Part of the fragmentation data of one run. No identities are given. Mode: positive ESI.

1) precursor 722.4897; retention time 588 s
327.0776 14
327.1160 5
363.1718 8
383.1383 17
439.2037 22
440.2028 10
495.2614 58
496.2671 25
497.2732 7
551.3277 43
552.3350 18
553.3266 6
607.3936 32
608.3936 28
663.4544 100
664.4512 32
665.4715 11
685.4273 19

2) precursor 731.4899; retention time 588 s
439.2060 15
440.2055 12
495.2664 22
551.3271 25
552.3376 10
607.4010 21
608.4005 6
663.4549 12
664.4578 9
666.4794 11
686.3907 14
686.4462 51
687.4443 18
688.4229 14
731.4934 100

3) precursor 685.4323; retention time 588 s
330.2481 5
371.1031 4
403.1996 3
495.2668 4
573.2924 3
583.2881 4
609.3528 3
664.4681 6
675.8575 2
681.5084 3
685.4370 100

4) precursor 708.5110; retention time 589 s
328.0767 15
328.0966 10
383.1437 47
384.1353 12
401.3944 7
439.2036 56
440.2061 15
495.2636 100
496.2685 12
496.2978 8
497.2697 8
551.3328 74
552.3304 32
607.3889 60
608.3906 30
663.4525 54
664.4484 63
708.5136 95

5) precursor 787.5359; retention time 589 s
122.0998 9
123.0898 22
124.0863 100
125.0857 15
238.9654 4
327.0766 6
383.1434 6
439.1999 12
440.2291 4
495.2675 10
496.2611 7
551.3367 7
552.3353 4
607.3917 8
663.4521 42
664.4546 27
665.4539 11
787.5336 8

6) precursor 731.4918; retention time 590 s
328.0875 7
401.4116 5
439.1901 13
495.2650 18
551.3270 34
552.3854 7
607.3794 15
608.4163 6
663.4556 12
663.5510 14
664.3956 8
686.1467 9
686.4463 15
687.4455 34
688.4451 26
689.4528 6
729.3280 5
731.4902 100

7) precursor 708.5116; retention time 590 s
327.0804 29
383.1366 38
384.1448 14
385.1430 7
439.2015 47
440.2047 13
495.2632 81
496.2699 21
551.3246 38
552.3414 11
553.3312 9
607.4008 51
607.5137 5
608.4005 13
663.4614 52
664.4575 27
665.4659 8
708.5124 100

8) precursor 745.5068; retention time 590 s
83.0614 100
239.0032 12
240.9895 11
309.0875 12
310.0961 12
327.0801 24
383.1413 17
439.1960 21
439.2477 11
440.2016 11
495.2648 23
496.2675 13
497.2741 18
551.3503 13
607.3950 16
608.4291 11
663.4507 73
664.4567 34

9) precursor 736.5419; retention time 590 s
195.1363 18
251.0455 17
276.2049 12
327.0750 13
328.0745 11
383.1434 23
495.2657 36
551.3269 16
607.3953 16
663.3044 21
663.4631 38
664.4523 14
665.4501 12
731.9669 17
733.4803 13
733.4993 15
734.5087 15
736.5414 100

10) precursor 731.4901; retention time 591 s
307.1070 13
439.2077 23
495.2668 36
551.3310 27
551.3652 22
552.3355 7
577.3458 16
607.3904 29
608.4008 13
663.4495 33
665.4732 21
686.3702 18
686.4306 30
687.4452 58
688.4444 35
689.4633 11
729.4869 8
731.4961 100

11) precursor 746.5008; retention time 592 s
83.0601 100
240.9842 21
254.9952 29
257.0175 38
325.0805 29
326.0726 21
383.1452 65
409.1739 26
425.1978 26
439.2179 32
440.2039 23
477.2667 19
493.2594 25
495.2662 23
509.2939 21
663.4662 78
664.4459 30
677.4702 23

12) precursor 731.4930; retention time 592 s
223.0619 13
255.2302 21
383.1367 13
435.4854 14
439.1998 34
440.2076 13
473.0558 13
495.2647 19
496.2568 17
551.3100 14
609.4094 14
663.4523 20
664.4509 16
686.4468 16
687.4317 21
691.6520 16
728.7506 13
731.4835 100

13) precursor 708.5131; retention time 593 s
251.0534 17
327.0809 10
361.3813 9
383.1533 15
384.1523 12
439.1835 10
439.2117 9
493.9308 9
495.2613 62
496.2710 16
551.3326 49
607.3878 60
608.4006 18
663.4434 72
664.4471 27
665.4387 13
705.4606 8
708.5116 100

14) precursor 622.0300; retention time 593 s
101.1006 10
186.9586 9
189.0470 7
284.0053 7
288.9994 6
351.0107 9
351.9641 13
369.2555 10
393.9715 5
446.3120 10
477.9861 7
539.9934 7
554.8856 2
557.9955 17
576.1007 6
603.5892 6
619.4415 9
622.0311 100

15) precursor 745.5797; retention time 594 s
164.9838 10
224.9915 76
238.9635 17
239.0031 23
240.9819 14
254.9979 12
309.0826 23
325.0751 22
326.0858 10
327.0927 9
339.0968 11
393.1768 26
409.1853 20
509.2985 19
510.2932 10
577.3602 10
665.4603 11
745.5782 100

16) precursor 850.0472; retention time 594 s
189.0844 14
229.9147 11
236.9547 14
245.1507 17
254.9638 14
298.9650 10
300.9840 13
452.8864 11
590.6564 11
592.5098 19
655.9700 14
664.4777 12
675.9713 13
807.9438 11
807.9962 100
809.0051 13
847.5460 11
850.0498 23

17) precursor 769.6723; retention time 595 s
101.0604 9
109.0649 8
164.9907 11
179.0027 40
180.9793 8
194.9958 9
195.9914 11
198.0078 7
206.0163 8
210.9907 14
214.9872 10
239.0081 11
282.9875 9
607.3864 8
727.6743 9
766.6496 8
767.6192 12
769.6677 100

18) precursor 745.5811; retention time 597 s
222.9743 9
224.9875 45
238.9683 10
239.0011 27
240.9812 21
241.0003 15
254.9652 10
254.9956 19
257.0138 10
270.9935 13
323.0952 11
325.0760 18
339.0877 14
409.1621 13
411.1896 10
677.4907 10
678.4876 12
745.5839 100

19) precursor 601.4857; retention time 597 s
178.9982 26
179.0408 8
180.0025 19
182.9753 7
194.9970 15
196.9756 6
197.0137 11
210.9873 23
227.0253 6
229.0011 12
267.0816 7
268.0793 6
282.1033 6
297.0992 8
338.1509 7
585.4960 7
599.5306 11
601.4871 100

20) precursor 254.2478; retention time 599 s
85.0663 41
93.0665 36
99.9596 41
113.9668 35
133.0641 33
141.9836 30
151.0367 36
151.0733 35
166.0694 32
180.0705 40
191.0066 30
211.8899 31
213.2429 41
214.8954 36
231.8997 29
234.9902 32
236.2054 34
254.2441 100

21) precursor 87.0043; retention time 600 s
74.9369 100

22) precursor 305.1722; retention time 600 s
107.9630 6
171.0350 6
176.1086 5
208.8880 11
215.8930 5
217.9120 7
236.8719 7
240.8741 7
246.8627 13
247.0373 6
253.8923 7
262.8582 5
263.8681 7
264.8707 17
281.8847 21
282.8879 12
283.8786 8
305.1734 100

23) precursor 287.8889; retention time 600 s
172.8611 100
190.8732 25
198.8751 15
200.8660 30
201.8620 9
202.8738 30
203.8758 12
208.8831 27
218.8777 15
226.8895 19
245.8623 10
246.8638 51
249.9516 10
252.8889 9
254.8873 10
262.8942 9
264.8729 50
282.8831 83

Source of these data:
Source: Homo sapiens
Acquired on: maXis
Extract: methanol-water (4:1)
Method: C18 reverse phase, ESI positive, maXis
Material: saliva
Clinical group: severe dental caries
Dentition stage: Mixed
Title: Children Saliva
